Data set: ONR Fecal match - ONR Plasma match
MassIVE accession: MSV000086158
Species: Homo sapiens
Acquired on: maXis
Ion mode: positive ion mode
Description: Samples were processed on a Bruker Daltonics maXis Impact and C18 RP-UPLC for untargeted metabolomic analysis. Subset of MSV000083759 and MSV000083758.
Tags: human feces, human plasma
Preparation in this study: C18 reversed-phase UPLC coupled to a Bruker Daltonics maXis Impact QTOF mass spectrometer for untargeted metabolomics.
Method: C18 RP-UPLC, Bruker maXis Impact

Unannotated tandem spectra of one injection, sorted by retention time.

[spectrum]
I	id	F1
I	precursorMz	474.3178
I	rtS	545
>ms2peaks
[203.180,3]
[471.366,9]
[472.369,5]
[474.317,100]

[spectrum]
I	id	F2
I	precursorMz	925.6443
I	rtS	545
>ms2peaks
[89.060,1]
[922.005,3]
[922.571,2]
[923.575,1]
[925.643,100]

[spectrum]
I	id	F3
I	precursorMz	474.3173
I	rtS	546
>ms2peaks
[471.367,3]
[472.368,3]
[474.315,100]

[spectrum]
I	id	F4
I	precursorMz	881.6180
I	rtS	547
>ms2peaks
[226.951,1]
[881.619,100]

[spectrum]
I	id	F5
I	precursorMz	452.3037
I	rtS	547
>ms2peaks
[80.947,40]
[147.117,45]
[189.163,39]
[201.163,34]
[449.322,42]
[450.329,32]
[452.303,100]

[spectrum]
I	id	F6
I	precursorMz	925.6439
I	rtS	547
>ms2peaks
[226.953,3]
[922.007,3]
[923.581,2]
[925.643,100]

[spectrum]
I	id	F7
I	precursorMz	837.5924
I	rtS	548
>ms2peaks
[226.951,1]
[241.046,1]
[835.563,1]
[837.592,100]

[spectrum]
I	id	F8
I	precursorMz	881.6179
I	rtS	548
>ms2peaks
[480.312,1]
[879.556,1]
[881.618,100]

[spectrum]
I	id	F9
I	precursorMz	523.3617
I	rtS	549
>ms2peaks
[82.945,3]
[90.978,2]
[119.087,3]
[163.110,2]
[193.123,3]
[209.079,3]
[211.097,3]
[213.168,2]
[217.159,4]
[447.322,3]
[520.371,3]
[521.344,15]
[523.360,100]

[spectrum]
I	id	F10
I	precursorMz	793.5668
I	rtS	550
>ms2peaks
[491.293,1]
[790.497,1]
[791.518,2]
[793.566,100]

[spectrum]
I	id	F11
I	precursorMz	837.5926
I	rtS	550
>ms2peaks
[276.882,1]
[835.538,3]
[837.592,100]

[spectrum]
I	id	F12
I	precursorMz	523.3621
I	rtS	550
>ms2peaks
[64.979,3]
[123.083,3]
[173.138,3]
[197.078,3]
[203.185,5]
[270.317,4]
[465.342,3]
[521.344,16]
[523.362,100]
